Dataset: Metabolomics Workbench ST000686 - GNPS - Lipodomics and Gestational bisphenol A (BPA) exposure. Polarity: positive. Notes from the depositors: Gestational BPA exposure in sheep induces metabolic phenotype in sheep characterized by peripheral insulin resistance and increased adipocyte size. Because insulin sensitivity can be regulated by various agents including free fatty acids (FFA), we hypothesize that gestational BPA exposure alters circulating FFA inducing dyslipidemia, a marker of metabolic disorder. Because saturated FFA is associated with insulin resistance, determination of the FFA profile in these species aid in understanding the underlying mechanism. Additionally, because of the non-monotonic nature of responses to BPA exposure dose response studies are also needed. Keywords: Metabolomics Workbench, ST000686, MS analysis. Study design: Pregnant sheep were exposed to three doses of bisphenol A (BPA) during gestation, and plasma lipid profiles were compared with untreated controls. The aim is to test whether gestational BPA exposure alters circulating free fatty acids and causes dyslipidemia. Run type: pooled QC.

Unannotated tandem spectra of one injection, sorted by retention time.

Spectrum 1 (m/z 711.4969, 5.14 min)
59.063 [54], 59.069 [14], 146.986 [54], 280.268 [53], 474.477 [138], 492.469 [99], 514.462 [1000], 528.461 [24], 638.455 [439], 652.424 [36], 652.466 [67], 697.525 [82], 711.497 [571]

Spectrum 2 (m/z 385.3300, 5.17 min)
55.053 [106], 59.060 [37], 83.050 [65], 111.043 [176], 115.075 [307], 129.054 [659], 133.894 [166], 143.071 [1000], 251.248 [76], 303.145 [166], 355.731 [180], 367.334 [687]

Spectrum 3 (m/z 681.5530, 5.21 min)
279.116 [6], 468.477 [27], 474.467 [21], 480.469 [6], 492.477 [16], 498.487 [180], 509.186 [31], 565.248 [15], 621.311 [73], 621.494 [6], 622.479 [365], 679.361 [6], 681.554 [1000]

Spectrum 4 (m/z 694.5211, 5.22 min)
86.097 [7], 236.239 [9], 256.260 [7], 280.263 [19], 346.014 [11], 448.781 [23], 474.468 [76], 475.473 [20], 492.478 [95], 493.488 [33], 498.486 [15], 579.538 [103], 621.320 [9], 622.483 [13], 624.397 [7], 628.405 [14], 629.405 [9], 654.416 [50], 664.980 [100], 665.482 [43], 692.782 [15], 694.520 [1000]

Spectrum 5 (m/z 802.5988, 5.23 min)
184.073 [282], 784.588 [1000], 802.598 [472]

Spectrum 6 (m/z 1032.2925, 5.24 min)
449.285 [12], 493.483 [13], 689.512 [131], 694.516 [44], 695.021 [77], 695.529 [23], 786.049 [12], 786.561 [29], 813.487 [21], 813.521 [12], 837.488 [19], 872.563 [17], 872.589 [9], 1028.976 [14], 1032.292 [1000]

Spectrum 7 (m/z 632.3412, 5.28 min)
104.111 [21], 147.080 [47], 163.111 [1000], 179.106 [177], 184.071 [14], 219.174 [58], 572.208 [36], 572.380 [85], 573.363 [36], 573.384 [152], 576.274 [150], 597.425 [37], 597.482 [50], 615.501 [13], 632.334 [532]

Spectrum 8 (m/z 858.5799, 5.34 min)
59.062 [119], 59.068 [54], 184.072 [146], 222.095 [53], 617.451 [44], 665.510 [1000], 675.492 [46], 675.537 [748], 675.561 [46], 787.579 [99], 789.504 [486], 789.527 [37], 798.463 [137], 798.513 [150], 799.490 [125], 799.528 [712]

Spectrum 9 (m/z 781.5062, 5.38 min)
146.982 [10], 184.073 [78], 185.075 [17], 186.079 [10], 262.051 [10], 264.048 [7], 500.486 [7], 540.476 [118], 576.515 [10], 598.489 [38], 664.468 [223], 722.481 [30], 723.543 [615], 724.544 [9], 731.506 [8], 752.521 [9], 781.502 [1000]

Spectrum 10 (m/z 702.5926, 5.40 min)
86.097 [14], 125.000 [34], 184.073 [1000], 185.076 [277], 684.554 [47], 700.306 [21]

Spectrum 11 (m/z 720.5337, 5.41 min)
184.074 [33], 262.252 [16], 280.265 [9], 346.015 [12], 370.255 [8], 432.255 [7], 461.789 [27], 500.482 [89], 501.485 [15], 518.492 [74], 519.497 [22], 621.351 [42], 629.001 [10], 637.407 [6], 650.421 [10], 661.466 [11], 680.431 [30], 690.996 [83], 691.500 [26], 718.213 [16], 718.703 [9], 720.534 [1000]

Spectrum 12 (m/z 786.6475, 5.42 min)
86.098 [78], 125.000 [8], 184.072 [203], 185.077 [16], 186.078 [6], 198.089 [32], 219.175 [20], 350.172 [50], 568.339 [19], 665.478 [13], 701.502 [5], 715.576 [31], 723.542 [21], 724.541 [5], 725.546 [5], 727.008 [7], 768.590 [156], 769.567 [7], 784.052 [8], 784.111 [7], 786.647 [1000]

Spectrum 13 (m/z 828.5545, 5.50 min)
184.073 [301], 185.076 [21], 540.477 [15], 645.482 [15], 769.475 [19], 810.601 [1000]

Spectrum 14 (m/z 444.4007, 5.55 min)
71.087 [43], 71.094 [13], 83.084 [34], 93.068 [55], 97.065 [15], 111.116 [24], 121.101 [106], 131.081 [17], 139.111 [243], 149.099 [102], 157.122 [76], 166.086 [39], 167.106 [20], 185.117 [1000], 203.126 [279], 297.239 [65], 315.251 [211], 377.337 [15], 395.348 [15], 427.377 [873]

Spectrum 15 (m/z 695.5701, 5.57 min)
482.493 [11], 488.484 [7], 506.494 [23], 512.502 [165], 512.537 [6], 530.511 [7], 580.534 [40], 636.494 [353], 693.358 [10], 695.568 [1000]

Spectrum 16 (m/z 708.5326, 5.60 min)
88.113 [34], 184.073 [24], 280.264 [17], 455.796 [34], 456.294 [6], 488.485 [60], 489.485 [22], 495.495 [8], 506.498 [55], 507.500 [17], 525.507 [30], 638.435 [17], 642.414 [8], 649.500 [75], 649.957 [6], 668.427 [20], 668.445 [6], 669.436 [10], 678.998 [82], 679.496 [14], 708.537 [1000]

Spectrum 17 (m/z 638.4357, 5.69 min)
88.112 [126], 223.059 [11], 271.206 [12], 279.116 [39], 279.127 [16], 335.180 [27], 453.122 [55], 509.184 [178], 565.252 [184], 621.310 [1000], 638.436 [498]

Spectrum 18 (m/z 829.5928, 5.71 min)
184.073 [140], 185.076 [20], 186.076 [5], 219.174 [19], 646.488 [9], 769.487 [9], 770.468 [12], 809.592 [7], 810.599 [13], 811.602 [420], 822.471 [5], 829.591 [1000]

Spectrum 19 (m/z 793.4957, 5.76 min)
184.074 [1000], 185.077 [161], 340.294 [33], 491.296 [51], 553.393 [163], 610.449 [32], 634.531 [55], 652.536 [112], 711.542 [102], 711.556 [43], 733.439 [33], 734.426 [180], 734.465 [71], 734.513 [44], 740.527 [58], 758.543 [31], 775.551 [136], 790.994 [34]

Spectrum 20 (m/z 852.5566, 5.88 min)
184.073 [78], 627.526 [5], 647.504 [10], 669.486 [169], 793.477 [141], 834.600 [254], 852.552 [1000]

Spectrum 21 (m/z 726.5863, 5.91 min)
146.982 [22], 542.491 [147], 543.495 [653], 666.486 [120], 667.488 [1000], 724.221 [18]

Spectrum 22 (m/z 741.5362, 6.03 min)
162.956 [17], 184.073 [62], 185.075 [7], 558.465 [27], 599.517 [6], 600.508 [131], 682.460 [164], 722.554 [10], 723.061 [11], 723.556 [6], 739.140 [7], 739.185 [7], 741.533 [1000]

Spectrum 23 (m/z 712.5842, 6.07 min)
125.000 [41], 184.073 [1000], 185.076 [25], 186.081 [34], 311.301 [22], 397.235 [25], 523.474 [229], 528.479 [28], 529.479 [154], 653.450 [48], 653.470 [138], 695.530 [49], 712.584 [922]

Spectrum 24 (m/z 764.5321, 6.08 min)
184.073 [152], 337.274 [63], 339.289 [14], 579.536 [23], 623.504 [824], 706.542 [19], 725.557 [28], 756.550 [9], 764.535 [1000]

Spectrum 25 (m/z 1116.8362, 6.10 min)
184.079 [32], 542.486 [22], 543.491 [11], 569.508 [11], 666.475 [161], 667.501 [74], 692.506 [50], 693.499 [71], 725.563 [634], 726.572 [256], 727.569 [82], 751.579 [333], 752.568 [193], 752.599 [39], 753.580 [57], 777.040 [67], 778.532 [134], 779.533 [22], 804.531 [14], 804.569 [41], 1113.234 [48], 1116.850 [1000]

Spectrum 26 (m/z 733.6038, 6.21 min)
86.098 [14], 125.000 [36], 184.073 [1000], 185.076 [275], 731.201 [37]

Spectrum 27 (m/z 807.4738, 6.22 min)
86.098 [33], 125.000 [71], 184.073 [1000], 184.958 [19], 185.075 [406], 496.340 [21], 497.343 [23], 624.507 [17], 804.976 [131]

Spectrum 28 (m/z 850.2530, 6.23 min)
125.000 [40], 184.073 [633], 185.076 [187], 223.063 [53], 267.004 [25], 281.051 [84], 297.083 [35], 341.020 [89], 355.070 [466], 359.028 [26], 371.102 [351], 429.087 [191], 445.121 [244], 478.323 [29], 503.108 [48], 519.137 [50], 577.120 [50], 667.509 [25], 807.573 [217], 815.212 [140], 832.588 [60], 850.252 [1000]

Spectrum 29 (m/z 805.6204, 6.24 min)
146.982 [56], 184.073 [1000], 600.510 [64], 621.486 [129], 622.490 [852], 745.483 [82], 746.484 [875], 782.573 [41], 805.618 [871]

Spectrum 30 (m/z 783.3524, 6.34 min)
86.098 [29], 125.000 [66], 184.073 [1000], 185.075 [419], 496.341 [18], 497.343 [26], 527.333 [12], 781.051 [99]

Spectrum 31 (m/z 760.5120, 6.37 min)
86.097 [26], 125.000 [61], 184.073 [1000], 185.076 [562], 186.078 [323], 497.344 [17], 498.347 [16], 577.513 [11], 758.134 [83]

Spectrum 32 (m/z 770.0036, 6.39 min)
124.999 [18], 146.981 [21], 184.073 [1000], 185.077 [36], 196.073 [24], 478.327 [38], 502.331 [79], 503.331 [37], 579.538 [58], 580.539 [213], 581.541 [277], 597.484 [70], 598.491 [41], 717.538 [15], 721.481 [97], 722.482 [43], 752.545 [19], 753.553 [42], 758.572 [405], 759.575 [416], 760.576 [34], 768.103 [26]

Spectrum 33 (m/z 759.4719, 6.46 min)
86.098 [34], 125.000 [76], 184.073 [1000], 184.958 [30], 185.075 [398], 496.340 [21], 497.344 [28], 503.334 [11], 576.507 [13], 757.131 [114]

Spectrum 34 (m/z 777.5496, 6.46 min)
86.100 [10], 125.001 [48], 166.064 [13], 184.074 [378], 185.077 [157], 478.329 [113], 479.333 [26], 490.295 [12], 497.343 [12], 502.331 [186], 503.336 [45], 509.309 [12], 575.505 [78], 581.193 [16], 605.553 [16], 636.546 [18], 637.428 [16], 649.436 [70], 649.923 [17], 737.444 [12], 759.572 [110], 777.545 [1000]

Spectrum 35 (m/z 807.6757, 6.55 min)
146.982 [52], 184.074 [1000], 185.077 [63], 602.526 [80], 623.502 [72], 624.506 [440], 747.495 [46], 748.500 [505]

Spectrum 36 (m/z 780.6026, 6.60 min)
146.981 [126], 184.073 [922], 575.504 [237], 597.487 [824], 639.526 [59], 721.480 [1000], 778.055 [57]

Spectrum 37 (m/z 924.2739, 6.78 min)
184.073 [89], 191.003 [7], 221.085 [36], 223.066 [19], 266.999 [36], 281.051 [72], 295.103 [8], 297.083 [23], 299.063 [32], 341.018 [81], 344.980 [9], 355.072 [353], 359.028 [36], 371.102 [290], 429.090 [307], 445.121 [217], 503.110 [57], 519.141 [46], 600.583 [15], 782.563 [17], 889.233 [145], 924.274 [1000]

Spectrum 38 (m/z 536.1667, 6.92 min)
73.049 [20], 147.065 [91], 149.045 [60], 207.033 [24], 221.084 [77], 223.063 [45], 225.049 [17], 248.989 [13], 265.020 [32], 266.999 [23], 281.052 [953], 297.080 [16], 299.063 [298], 324.994 [14], 326.967 [153], 341.019 [99], 344.976 [23], 359.030 [33], 415.038 [237], 503.110 [380], 519.140 [247], 536.168 [1000]

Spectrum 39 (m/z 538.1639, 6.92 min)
147.066 [45], 149.045 [40], 252.268 [39], 264.270 [133], 281.051 [344], 282.052 [152], 283.049 [418], 299.063 [99], 300.065 [60], 301.060 [179], 326.968 [85], 328.968 [107], 341.017 [45], 342.025 [45], 343.019 [45], 415.032 [37], 416.037 [71], 417.036 [254], 505.107 [324], 520.513 [297], 521.136 [239], 538.164 [1000]

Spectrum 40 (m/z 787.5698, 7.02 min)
86.098 [35], 125.000 [75], 184.073 [1000], 184.790 [16], 184.957 [59], 185.075 [342], 524.371 [19], 525.375 [30], 604.539 [15], 785.073 [131]

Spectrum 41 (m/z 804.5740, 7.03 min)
86.097 [11], 125.001 [65], 166.063 [11], 184.073 [1000], 185.077 [260], 465.348 [23], 504.348 [16], 506.356 [10], 524.375 [23], 525.371 [10], 604.543 [67], 621.490 [70], 663.569 [13], 745.484 [33], 745.513 [67], 786.657 [34], 787.604 [195], 804.581 [837]

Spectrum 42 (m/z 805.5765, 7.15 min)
86.097 [7], 184.073 [38], 502.330 [68], 503.332 [8], 504.310 [7], 504.347 [11], 506.365 [62], 507.363 [7], 603.537 [33], 622.491 [26], 622.527 [6], 663.440 [30], 663.943 [17], 665.466 [6], 734.605 [8], 745.521 [7], 746.491 [32], 746.520 [15], 746.551 [16], 765.475 [10], 802.976 [10], 805.577 [1000]

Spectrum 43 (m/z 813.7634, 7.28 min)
86.098 [25], 125.000 [62], 184.073 [1000], 185.076 [378], 524.372 [15], 525.374 [21], 811.004 [86]

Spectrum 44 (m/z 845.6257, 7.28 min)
125.000 [10], 184.072 [174], 185.076 [50], 640.574 [5], 662.573 [37], 665.623 [5], 683.638 [15], 738.541 [8], 758.604 [6], 762.603 [9], 785.546 [20], 786.550 [148], 786.600 [18], 787.607 [35], 813.623 [60], 816.120 [5], 828.293 [10], 832.581 [6], 834.597 [13], 845.626 [1000]

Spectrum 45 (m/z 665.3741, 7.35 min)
215.145 [92], 241.062 [30], 259.074 [30], 271.210 [78], 279.118 [97], 297.125 [41], 305.037 [35], 315.140 [35], 335.182 [115], 353.190 [67], 361.097 [66], 381.071 [35], 437.133 [26], 485.284 [57], 493.195 [99], 503.295 [31], 511.204 [96], 549.253 [254], 567.267 [531], 605.317 [1000], 623.330 [375], 665.374 [532]

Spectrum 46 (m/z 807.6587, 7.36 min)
184.074 [89], 579.536 [38], 624.571 [655], 720.559 [28], 748.565 [1000]

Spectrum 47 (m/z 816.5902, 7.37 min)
146.983 [15], 184.075 [418], 185.077 [161], 186.079 [136], 187.082 [27], 307.301 [14], 611.540 [15], 624.577 [75], 633.523 [76], 729.560 [22], 748.564 [67], 757.518 [351], 807.620 [15], 814.016 [14], 814.055 [19], 816.595 [1000]

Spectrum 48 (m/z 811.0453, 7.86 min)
146.981 [32], 184.073 [542], 185.075 [24], 264.270 [91], 586.592 [28], 612.605 [25], 626.586 [348], 627.522 [26], 627.589 [612], 628.537 [52], 628.593 [162], 630.619 [119], 631.621 [30], 750.580 [232], 751.525 [30], 751.582 [1000], 752.531 [60], 752.583 [400], 792.670 [212], 793.672 [154], 808.030 [23], 809.075 [25]

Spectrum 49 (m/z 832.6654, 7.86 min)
184.074 [21], 517.853 [17], 535.393 [5], 612.607 [32], 613.623 [8], 627.583 [9], 628.590 [6], 630.618 [28], 631.624 [11], 649.515 [27], 752.567 [5], 773.514 [21], 773.550 [5], 792.553 [15], 803.124 [30], 803.625 [19], 829.958 [9], 830.462 [6], 832.661 [1000]

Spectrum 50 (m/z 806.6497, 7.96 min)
184.073 [62], 361.275 [17], 387.290 [22], 420.326 [12], 446.339 [13], 586.593 [10], 601.519 [6], 604.606 [13], 623.503 [31], 665.592 [15], 747.496 [36], 777.111 [14], 777.614 [5], 804.080 [6], 806.647 [1000]

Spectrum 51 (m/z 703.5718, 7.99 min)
124.998 [9], 135.118 [10], 147.116 [7], 149.131 [5], 184.073 [235], 243.208 [10], 317.211 [6], 335.222 [23], 369.351 [122], 685.554 [27], 703.570 [1000]

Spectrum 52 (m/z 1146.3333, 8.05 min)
221.082 [11], 266.998 [8], 281.052 [36], 297.080 [9], 299.063 [10], 341.019 [28], 355.071 [135], 359.034 [9], 371.102 [139], 429.091 [115], 445.121 [93], 503.107 [43], 519.143 [14], 577.126 [17], 651.145 [14], 663.562 [12], 787.566 [22], 835.669 [22], 836.685 [10], 889.225 [8], 1111.292 [132], 1146.332 [1000]

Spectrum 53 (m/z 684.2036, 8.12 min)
73.049 [12], 147.065 [14], 207.030 [12], 221.084 [25], 225.043 [17], 239.094 [13], 267.003 [21], 281.051 [33], 299.065 [15], 324.989 [9], 341.019 [147], 355.069 [117], 359.027 [49], 371.104 [9], 400.987 [19], 429.091 [317], 475.006 [14], 489.062 [7], 577.525 [7], 666.643 [8], 681.977 [13], 684.206 [1000]

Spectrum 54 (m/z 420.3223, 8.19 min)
86.098 [28], 121.028 [15], 125.000 [5], 136.931 [5], 149.024 [160], 150.026 [36], 162.946 [173], 180.957 [55], 184.072 [9], 250.250 [83], 264.269 [111], 281.009 [15], 284.973 [8], 313.005 [61], 325.037 [58], 343.049 [25], 411.315 [186], 411.820 [9], 420.320 [1000]

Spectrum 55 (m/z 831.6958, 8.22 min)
86.100 [6], 184.074 [207], 185.076 [9], 186.076 [6], 521.461 [8], 623.499 [5], 631.640 [7], 642.626 [12], 648.508 [41], 648.585 [8], 651.646 [30], 669.655 [40], 765.603 [6], 772.494 [29], 772.581 [26], 788.568 [14], 796.656 [6], 813.631 [6], 813.688 [18], 823.671 [30], 824.668 [21], 831.694 [1000]

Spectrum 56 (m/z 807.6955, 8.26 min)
184.073 [31], 594.610 [5], 600.609 [5], 602.522 [6], 618.623 [5], 624.506 [22], 624.569 [36], 624.627 [76], 747.495 [5], 748.496 [27], 748.564 [55], 748.619 [218], 807.694 [1000]

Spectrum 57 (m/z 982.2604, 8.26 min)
223.060 [9], 266.998 [11], 281.051 [48], 297.084 [15], 299.061 [19], 341.018 [41], 355.071 [177], 359.030 [21], 371.102 [228], 415.043 [14], 429.088 [88], 445.120 [151], 503.109 [12], 519.140 [25], 521.118 [7], 593.151 [7], 624.631 [12], 748.580 [7], 898.666 [6], 921.623 [13], 922.635 [54], 982.260 [1000]

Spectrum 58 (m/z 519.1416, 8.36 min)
73.045 [78], 109.101 [15], 147.065 [161], 149.045 [111], 179.184 [74], 207.030 [32], 221.081 [85], 223.066 [22], 265.018 [173], 267.001 [24], 281.052 [1000], 299.060 [407], 326.965 [288], 341.020 [167], 344.975 [143], 359.030 [14], 415.034 [327], 503.106 [253], 519.141 [296]

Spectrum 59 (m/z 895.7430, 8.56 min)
184.073 [27], 277.215 [13], 339.288 [7], 351.252 [7], 517.430 [5], 577.520 [8], 595.475 [6], 599.496 [5], 601.519 [54], 613.481 [107], 615.498 [70], 639.495 [11], 654.617 [45], 778.609 [120], 781.632 [22], 810.589 [10], 835.672 [7], 837.682 [352], 860.686 [7], 877.729 [65], 878.707 [18], 895.738 [1000]

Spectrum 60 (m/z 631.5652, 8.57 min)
250.252 [84], 251.257 [58], 262.253 [1000], 263.257 [810], 264.269 [170], 265.272 [153], 280.263 [166], 281.266 [92], 282.279 [35], 293.212 [38], 368.389 [25], 369.393 [24], 601.613 [71], 613.475 [21], 613.612 [370], 629.585 [34], 629.619 [27], 631.565 [258]

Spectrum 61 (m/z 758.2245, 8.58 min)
147.065 [15], 149.044 [8], 184.073 [244], 207.034 [11], 221.085 [31], 266.999 [9], 281.051 [157], 295.104 [11], 299.062 [47], 324.984 [5], 326.967 [15], 341.018 [72], 355.070 [60], 359.028 [23], 415.038 [65], 429.089 [102], 445.121 [7], 503.108 [107], 756.134 [5], 758.224 [1000]

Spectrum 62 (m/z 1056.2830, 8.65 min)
223.064 [9], 266.999 [7], 281.052 [28], 297.081 [7], 299.061 [21], 341.017 [23], 355.070 [135], 359.029 [9], 371.101 [167], 415.037 [9], 429.089 [80], 445.120 [117], 503.107 [14], 519.143 [27], 961.741 [49], 996.605 [9], 1052.845 [5], 1056.277 [1000]

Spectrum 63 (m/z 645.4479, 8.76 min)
147.120 [7], 250.252 [13], 262.252 [29], 263.257 [29], 264.268 [15], 265.270 [17], 278.283 [8], 281.269 [7], 289.105 [9], 345.164 [26], 363.368 [8], 365.324 [8], 369.353 [19], 401.222 [7], 437.344 [8], 439.278 [18], 533.320 [7], 589.379 [16], 615.618 [6], 627.608 [11], 627.632 [27], 645.445 [1000]
